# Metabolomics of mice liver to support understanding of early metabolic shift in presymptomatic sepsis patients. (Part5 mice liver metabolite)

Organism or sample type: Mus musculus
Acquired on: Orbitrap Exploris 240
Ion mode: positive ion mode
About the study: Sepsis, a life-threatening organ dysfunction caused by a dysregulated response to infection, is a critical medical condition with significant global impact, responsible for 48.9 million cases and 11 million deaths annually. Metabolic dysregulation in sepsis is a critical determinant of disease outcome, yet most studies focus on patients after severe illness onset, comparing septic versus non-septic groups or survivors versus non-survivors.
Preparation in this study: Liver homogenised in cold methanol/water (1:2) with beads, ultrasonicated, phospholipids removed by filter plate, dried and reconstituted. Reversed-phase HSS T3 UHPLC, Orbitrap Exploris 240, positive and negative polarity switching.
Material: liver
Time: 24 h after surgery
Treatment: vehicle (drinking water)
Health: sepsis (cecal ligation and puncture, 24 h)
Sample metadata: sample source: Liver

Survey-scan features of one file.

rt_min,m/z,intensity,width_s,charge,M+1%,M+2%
1.78,140.070,1.0e5,3,-,-,-
1.78,357.250,8.8e4,19,1,24,-
1.79,72.080,4.7e5,3,-,-,-
1.79,360.224,1.2e5,3,-,-,-
1.81,278.117,1.4e5,3,-,-,-
1.82,101.060,4.9e5,2,-,-,-
1.82,253.129,3.7e5,3,-,-,-
1.82,363.151,1.9e5,3,-,-,-
1.82,324.059,9.6e4,3,-,-,-
1.83,218.011,4.2e5,3,1,8,9
1.83,255.097,3.9e5,3,1,12,-
1.83,123.055,3.4e5,3,1,7,-
1.83,405.155,2.3e5,3,-,-,-
1.83,289.084,1.5e5,3,-,-,-
1.83,102.091,1.1e5,6,-,-,-
1.83,172.108,8.8e4,3,-,-,-
1.84,278.153,7.1e5,3,1,11,-
1.84,389.104,3.3e5,3,-,-,-
1.84,204.098,9.5e4,3,-,-,-
1.85,177.087,9.7e5,3,-,-,-
1.85,418.157,5.5e5,8,1,18,-
1.85,274.661,1.4e5,3,-,-,-
1.85,199.069,9.2e4,3,-,-,-
1.86,104.071,5.6e5,3,-,-,-
1.86,287.117,2.4e5,3,-,-,-
1.86,123.075,1.2e5,3,-,-,-
1.88,144.048,6.0e5,3,-,-,-
1.88,260.172,4.6e5,3,-,-,-
1.88,289.187,1.6e5,2,-,-,-
1.88,347.204,1.2e5,3,-,-,-
1.88,173.165,1.0e5,3,-,-,-
1.89,255.145,3.9e5,3,-,-,-
1.89,256.275,3.4e5,3,-,-,-
1.89,74.096,3.2e5,23,-,-,-
1.89,245.113,2.2e5,3,-,-,-
1.89,207.098,2.2e5,3,-,-,-
1.89,140.143,1.8e5,2,-,-,-
1.89,244.111,1.3e5,2,-,-,-
1.89,383.105,1.1e5,3,-,-,-
1.89,462.825,1.0e5,5,-,-,-
1.90,205.118,1.0e6,3,1,9,-
1.90,246.156,8.1e5,3,1,9,-
1.90,167.091,3.0e5,19,1,8,-
1.90,180.069,2.4e5,3,-,-,-
1.90,267.137,2.0e5,3,-,-,-
1.90,369.250,1.4e5,8,1,21,-
1.90,159.013,1.3e5,35,-,-,-
1.90,88.039,9.8e4,8,-,-,-
1.91,134.081,5.9e5,3,-,-,-
1.91,74.060,2.1e5,6,-,-,-
1.91,241.129,1.8e5,3,-,-,-
1.91,185.128,1.8e5,7,2,14,-
1.91,118.123,9.5e4,2,-,-,-
1.92,276.155,1.6e5,3,-,-,-
1.92,119.959,1.3e5,10,-,-,-
1.93,145.050,7.5e5,4,1,6,-
1.93,176.103,5.5e5,3,-,-,-
1.93,130.086,4.5e5,3,-,-,-
1.93,262.001,1.7e5,3,-,-,-
1.93,184.058,1.7e5,3,-,-,-
1.94,173.092,2.3e5,4,-,-,-
1.96,212.113,9.7e5,4,1,8,-
1.96,246.181,2.1e5,3,-,-,-
1.96,180.087,2.0e5,4,-,-,-
1.96,72.081,1.3e5,12,-,-,-
1.96,204.087,9.6e4,4,-,-,-
1.97,217.068,7.5e5,4,1,7,-
1.97,333.213,1.9e5,3,-,-,-
1.97,276.167,1.7e5,3,-,-,-
1.97,85.028,1.2e5,4,-,-,-
1.98,163.060,9.4e4,5,-,-,-
1.98,260.172,8.9e4,3,-,-,-
1.99,272.172,2.0e5,4,-,-,-
2.00,130.086,6.9e5,4,1,6,-
2.00,132.958,2.8e5,39,-,-,-
2.00,150.969,1.7e5,41,-,-,-
2.00,146.027,1.3e5,3,-,-,-
2.02,259.092,1.8e5,3,-,-,-
2.02,212.103,1.2e5,3,-,-,-
2.05,418.157,5.1e5,17,-,-,-
2.05,186.112,1.3e5,4,-,-,-
2.05,128.071,1.1e5,4,-,-,-
2.07,144.066,7.0e5,4,1,6,-
2.07,189.087,5.2e5,4,1,9,-
2.07,172.060,2.9e5,4,1,7,-
2.07,130.050,2.5e5,4,-,-,-
2.07,102.055,1.4e5,4,-,-,-
2.07,211.069,1.2e5,4,-,-,-
2.07,251.070,1.1e5,3,-,-,-
2.09,190.964,4.9e5,4,1,3,-
2.09,233.149,2.3e5,4,-,-,-
2.09,189.073,2.1e5,6,1,6,-
2.09,308.899,1.6e5,6,1,11,12
2.09,162.969,1.3e5,4,-,-,-
2.09,144.958,1.2e5,4,-,-,-
2.10,233.113,6.3e5,4,1,9,-
2.13,264.101,1.9e5,4,-,-,-
2.14,73.969,2.8e5,19,-,-,-
2.15,101.060,8.7e5,4,1,5,-
2.16,230.113,1.8e5,4,1,9,-
2.18,84.044,2.4e5,16,-,-,-
2.18,189.123,2.0e5,4,1,9,-
2.20,140.082,9.2e4,4,-,-,-
2.22,246.156,2.8e5,5,1,8,-
2.24,141.959,1.3e5,7,-,-,-
2.24,256.082,1.2e5,4,-,-,-
2.24,124.039,8.7e4,5,-,-,-
2.25,457.169,9.5e4,5,1,23,-
2.28,79.956,9.8e4,13,-,-,-
2.29,158.118,1.0e6,5,1,10,-
2.29,89.964,6.8e5,10,-,-,-
2.29,186.112,1.4e5,4,-,-,-
2.33,102.055,1.5e5,4,-,-,-
2.34,104.053,1.1e6,4,1,5,5
2.34,249.983,2.1e5,4,-,-,-
2.35,333.188,2.2e5,4,1,13,-
2.37,132.102,1.3e5,5,-,-,-
2.39,74.096,2.2e5,7,-,-,-
2.40,274.187,4.0e5,4,1,13,-
2.40,237.090,1.6e5,4,-,-,-
2.41,89.964,6.6e5,8,-,-,-
2.43,260.160,1.1e5,4,-,-,-
2.45,73.969,3.4e5,15,-,-,-
2.46,145.049,3.7e5,4,1,6,-
2.46,85.028,3.2e5,4,-,-,-
2.46,205.121,1.6e5,4,-,-,-
2.47,161.092,6.9e5,4,1,7,-
2.47,260.197,4.4e5,4,1,10,-
2.47,90.055,1.5e5,5,-,-,-
2.50,89.964,5.6e5,4,-,-,-
2.50,113.035,1.6e5,4,-,-,-
2.52,276.101,9.4e4,4,-,-,-
2.55,276.167,3.7e5,5,1,10,-
2.58,89.964,7.4e5,20,-,-,-
2.58,191.103,2.1e5,4,1,7,-
2.60,218.114,5.6e5,5,1,8,-
2.60,200.103,4.9e5,4,1,8,-
2.60,201.087,4.2e5,4,1,8,-
2.60,120.066,9.2e4,4,-,-,-
2.62,229.975,1.4e5,5,-,-,-
2.65,269.161,1.5e5,5,-,-,-
2.66,306.159,3.9e5,5,1,11,5
2.66,86.096,1.4e5,6,-,-,-
2.66,194.079,1.1e5,4,-,-,-
2.68,74.096,2.2e5,23,-,-,-
2.71,304.162,9.7e4,5,-,-,-
2.72,260.197,9.2e5,5,1,12,-
2.73,88.076,2.6e5,146,-,-,-
2.77,269.161,3.2e5,5,1,11,-
2.79,309.138,1.4e5,5,1,17,-
2.79,115.058,9.4e4,5,-,-,-
2.79,217.129,9.3e4,4,-,-,-
2.79,188.074,8.8e4,5,-,-,-
2.81,124.039,1.6e5,5,-,-,-
2.82,73.969,2.7e5,9,-,-,-
2.84,133.050,9.5e5,5,1,6,-
2.84,150.076,7.2e5,5,1,6,-
2.84,115.039,2.9e5,5,1,6,-
2.84,85.028,2.3e5,5,-,-,-
2.84,73.028,1.4e5,6,-,-,-
2.84,182.102,1.2e5,5,-,-,-
2.84,87.044,9.7e4,6,-,-,-
2.84,69.034,8.9e4,4,-,-,-
2.86,248.124,3.1e5,5,1,8,-
2.87,84.044,2.2e5,59,-,-,-
3.02,89.964,7.7e5,18,-,-,-
3.02,135.969,4.5e5,139,-,-,-
3.04,247.129,7.5e5,4,1,11,-
3.07,189.123,1.1e6,5,1,9,-
3.07,72.081,1.8e5,6,-,-,-
3.08,74.096,2.2e5,74,-,-,-
3.16,212.113,8.4e5,5,1,8,-
3.16,163.060,5.8e5,5,1,6,-
3.16,217.068,4.2e5,5,1,7,-
3.16,145.050,1.0e5,5,-,-,-
3.20,89.964,7.5e5,22,-,-,-
3.20,484.828,1.1e5,80,-,-,-
3.22,462.825,1.1e5,70,-,-,-
3.25,306.159,1.7e5,5,1,13,-
3.25,79.956,1.1e5,89,-,-,-
3.28,191.103,6.2e5,5,1,9,-
3.32,139.050,5.7e5,5,1,8,-
3.34,112.051,2.5e5,5,1,4,-
3.34,278.117,2.1e5,5,1,11,-
3.34,244.093,1.5e5,5,1,10,-
3.36,251.106,2.3e5,6,1,10,-
3.43,275.160,1.4e5,6,1,14,-
3.48,246.145,2.6e5,6,1,11,-
3.48,304.162,9.8e4,5,1,11,-
3.51,201.087,1.4e5,5,1,14,-
3.53,175.108,3.0e5,5,1,8,3
3.53,205.118,1.4e5,5,1,11,-
3.55,72.081,1.2e5,8,-,-,-
3.56,107.070,2.1e5,6,-,-,-
3.60,221.113,1.4e5,5,-,-,-
3.61,190.071,1.3e5,5,-,-,-
3.61,130.050,1.2e5,6,-,-,-
3.64,282.883,1.2e5,122,-,-,-
3.65,80.049,5.4e5,18,-,-,-
3.67,136.062,4.2e5,5,1,5,-
3.69,263.889,2.6e5,123,-,-,-
3.71,264.873,3.0e5,123,-,-,-
3.71,278.572,1.5e5,7,2,25,-
3.74,177.956,1.6e5,127,-,-,-
3.76,246.145,4.5e5,5,1,12,-
3.76,281.899,8.8e4,123,-,-,-
3.81,116.107,3.1e5,3,1,8,-
3.81,69.070,1.1e5,3,-,-,-
3.84,232.027,1.8e5,5,-,-,-
3.89,80.050,5.5e5,7,-,-,-
3.89,218.139,1.8e5,6,1,13,-
3.90,84.044,1.9e5,10,-,-,-
3.95,89.964,7.5e5,18,-,-,-
3.95,232.129,9.6e4,5,-,-,-
3.96,80.049,5.3e5,8,-,-,-
3.96,96.159,3.7e5,4,-,-,-
3.97,134.961,9.2e4,113,-,-,-
3.99,119.959,1.4e5,95,-,-,-
4.01,73.969,3.0e5,71,-,-,-
4.02,189.123,4.4e5,4,1,9,-
4.02,242.089,4.1e5,4,1,8,7
4.03,95.153,7.2e5,5,1,4,3
4.03,191.103,1.8e5,4,-,-,-
4.05,140.152,1.6e5,6,-,-,-
4.06,260.172,9.7e5,6,1,11,-
4.06,94.147,8.9e4,6,-,-,-
4.11,69.045,4.8e5,108,-,-,-
4.11,150.055,4.2e5,8,1,8,-
4.11,168.066,4.0e5,7,1,9,-
4.12,80.049,6.3e5,4,-,-,-
4.12,484.828,9.7e4,6,-,-,-
4.12,462.825,8.7e4,6,1,15,17
4.13,73.969,2.5e5,6,-,-,-
4.13,176.972,2.2e5,190,-,-,-
4.13,119.959,1.4e5,5,-,-,-
4.14,74.096,2.1e5,6,-,-,-
4.14,252.144,8.7e4,44,-,-,-
4.16,162.956,2.3e5,120,-,-,-
4.16,384.188,1.5e5,6,1,15,-
4.16,163.940,9.9e4,107,-,-,-
4.17,345.224,2.2e5,5,1,11,-
4.18,232.027,6.3e5,5,1,7,10
4.18,447.203,2.7e5,3,1,41,-
4.18,317.116,1.4e5,3,-,-,-
4.18,362.113,1.0e5,4,-,-,-
4.18,277.024,9.6e4,5,-,-,-
4.18,317.182,9.4e4,4,-,-,-
4.19,133.105,8.3e5,5,1,7,-
4.19,119.959,1.4e5,3,-,-,-
4.19,363.121,8.9e4,3,-,-,-
4.21,221.095,2.1e5,5,1,12,-
4.21,237.090,1.3e5,4,-,-,-
4.22,74.096,3.9e5,5,-,-,-
4.22,367.143,2.0e5,3,-,-,-
4.22,143.081,1.4e5,3,-,-,-
4.22,90.971,1.1e5,182,-,-,-
4.24,148.977,2.0e5,37,-,-,-
4.24,118.966,1.7e5,36,-,-,-
4.25,219.134,7.0e5,4,1,9,-
4.25,90.055,3.1e5,3,-,-,-
4.25,73.969,3.1e5,10,-,-,-
4.25,119.959,1.4e5,6,-,-,-
4.26,335.006,5.8e5,5,1,11,45
4.26,254.139,1.2e5,6,1,16,-
4.26,268.141,1.1e5,4,-,-,-
4.27,295.066,7.0e5,3,-,-,-
4.27,138.043,5.4e5,5,1,6,-
4.27,175.002,3.2e5,4,-,-,-
4.27,132.066,1.9e5,4,-,-,-
4.27,236.971,1.4e5,3,-,-,-
4.27,342.177,1.1e5,3,-,-,-
4.28,522.327,1.1e5,3,-,-,-
4.29,232.129,7.1e5,3,-,-,-
4.29,441.155,1.9e5,2,-,-,-
4.29,225.126,8.7e4,8,-,-,-
4.32,382.717,1.9e5,2,-,-,-
4.32,215.994,1.6e5,5,-,-,-
4.32,259.171,1.6e5,3,-,-,-
4.33,181.026,1.6e5,3,-,-,-
4.33,193.064,1.4e5,4,-,-,-
4.35,317.193,1.5e5,2,-,-,-
4.35,319.140,1.2e5,3,-,-,-
4.36,167.091,6.4e5,9,-,-,-
4.36,146.118,4.4e5,8,1,7,-
4.36,75.044,8.9e4,9,-,-,-
4.37,262.129,5.6e5,3,-,-,-
4.37,152.107,4.7e5,6,1,10,-
4.37,139.050,2.7e5,4,-,-,-
4.37,121.040,1.6e5,4,-,-,-
4.37,200.128,9.3e4,3,-,-,-
4.39,226.082,4.0e5,3,-,-,-
4.39,246.145,3.0e5,3,-,-,-
4.39,228.098,2.0e5,3,-,-,-
4.39,264.101,1.4e5,3,-,-,-
4.39,228.134,1.2e5,3,-,-,-
4.39,83.060,9.6e4,23,-,-,-
4.39,229.118,9.2e4,3,-,-,-
4.40,136.076,6.9e5,4,-,-,-
4.40,86.096,4.7e5,6,-,-,-
4.40,403.230,2.5e5,5,-,-,-
4.40,269.113,1.9e5,3,-,-,-
4.40,147.044,1.6e5,4,-,-,-
4.40,282.006,1.6e5,3,-,-,-
4.40,204.063,9.8e4,3,-,-,-
4.41,123.044,2.0e5,4,-,-,-
4.41,119.049,8.8e4,3,-,-,-
4.42,289.151,3.8e5,3,-,-,-
4.42,472.749,1.5e5,3,-,-,-
4.42,134.081,1.2e5,4,-,-,-
4.42,272.124,9.2e4,2,-,-,-
4.43,89.964,4.3e5,3,-,-,-
4.43,205.118,3.4e5,3,1,15,-
4.43,187.108,2.5e5,3,-,-,-
4.45,207.080,3.8e5,3,-,-,-
4.45,258.181,2.9e5,3,-,-,-
4.45,233.113,1.4e5,3,-,-,-
4.46,221.095,1.1e6,4,1,9,4
4.46,269.161,9.1e5,4,1,14,-
4.46,202.119,4.1e5,4,1,9,-
4.46,345.224,3.0e5,3,-,-,-
4.46,104.053,2.2e5,6,-,-,-
4.47,290.182,4.4e5,3,-,-,-
4.48,204.087,9.3e5,3,1,7,-
4.48,236.113,6.0e5,3,-,-,-
4.48,186.076,3.6e5,3,-,-,-
4.48,258.095,1.7e5,3,-,-,-
4.48,126.055,1.5e5,3,-,-,-
4.49,260.197,1.0e6,3,1,13,-
4.49,310.176,8.0e5,4,1,16,-
4.49,318.177,6.3e5,3,-,-,-
4.49,336.711,3.8e5,2,-,-,-
4.49,186.124,3.1e5,2,-,-,-
4.49,74.060,2.8e5,17,-,-,-
4.49,323.154,1.7e5,3,-,-,-
4.50,292.685,1.0e6,2,2,25,-
4.50,189.073,5.9e5,5,1,7,-
4.50,68.129,4.4e5,2,-,-,-
4.50,130.050,3.8e5,3,-,-,-
4.50,295.129,3.6e5,2,-,-,-
4.50,217.118,3.3e5,3,-,-,-
4.50,227.103,3.1e5,3,-,-,-
4.50,233.642,2.9e5,3,-,-,-
4.50,88.076,2.7e5,26,-,-,-
4.50,484.117,2.7e5,2,-,-,-
4.50,635.141,2.4e5,2,-,-,-
4.50,84.044,2.4e5,133,-,-,-
4.50,116.071,2.4e5,19,-,-,-
4.50,666.071,2.3e5,2,-,-,-
4.50,720.998,1.8e5,2,-,-,-
4.50,245.113,1.2e5,6,-,-,-
4.50,361.003,1.1e5,3,-,-,-
4.50,102.128,1.0e5,80,-,-,-
4.52,249.108,9.1e5,3,-,-,-
4.52,289.151,2.2e5,3,-,-,-
4.52,102.091,9.5e4,5,-,-,-
4.53,214.634,1.9e5,2,-,-,-
4.54,431.261,1.4e5,3,-,-,-
4.55,247.129,1.0e6,3,1,13,-
4.55,187.108,8.2e5,3,-,-,-
4.55,523.299,5.5e5,3,1,29,-
4.55,252.965,3.1e5,3,-,-,-
4.55,154.025,2.5e5,3,-,-,-
4.55,632.125,2.3e5,2,-,-,-
4.55,208.653,2.2e5,4,-,-,-
4.55,289.112,1.8e5,3,-,-,-
4.55,322.107,1.5e5,3,-,-,-
4.55,416.298,1.4e5,4,-,-,-
4.55,381.159,1.3e5,3,-,-,-
4.55,117.055,1.1e5,11,-,-,-
4.55,110.035,1.1e5,3,-,-,-
4.55,352.890,9.7e4,3,-,-,-
4.55,149.961,9.7e4,146,-,-,-
4.55,251.106,9.0e4,4,-,-,-
4.55,276.101,8.8e4,4,-,-,-
4.56,175.023,5.5e5,3,-,-,-
4.56,317.218,3.9e5,3,-,-,-
4.56,258.679,9.6e4,2,-,-,-
4.57,397.219,7.2e5,3,1,19,-
4.57,455.090,1.4e5,3,-,-,-
4.59,104.071,9.9e5,3,-,-,-
4.59,310.140,8.0e5,3,1,16,-
4.59,229.118,2.7e5,3,-,-,-
4.59,197.090,2.1e5,2,-,-,-
4.59,290.135,1.2e5,3,-,-,-
4.59,381.230,1.1e5,2,-,-,-
4.59,143.082,1.0e5,3,-,-,-
4.60,262.140,6.8e5,3,1,11,-
4.60,344.147,6.6e5,3,-,-,-
4.60,283.129,5.6e5,3,-,-,-
4.60,392.915,1.6e5,2,3,55,-
4.61,117.959,1.0e6,6,-,-,-
4.61,306.155,6.3e5,3,1,14,-
4.61,283.033,5.1e5,3,-,-,-
4.61,345.002,3.6e5,3,-,-,-
4.61,133.050,3.2e5,3,-,-,-
4.61,444.926,2.0e5,3,-,-,-
4.61,468.220,1.3e5,3,-,-,-
4.61,343.994,9.9e4,3,-,-,-
4.61,97.028,9.8e4,3,-,-,-
4.62,221.095,1.0e6,3,1,9,-
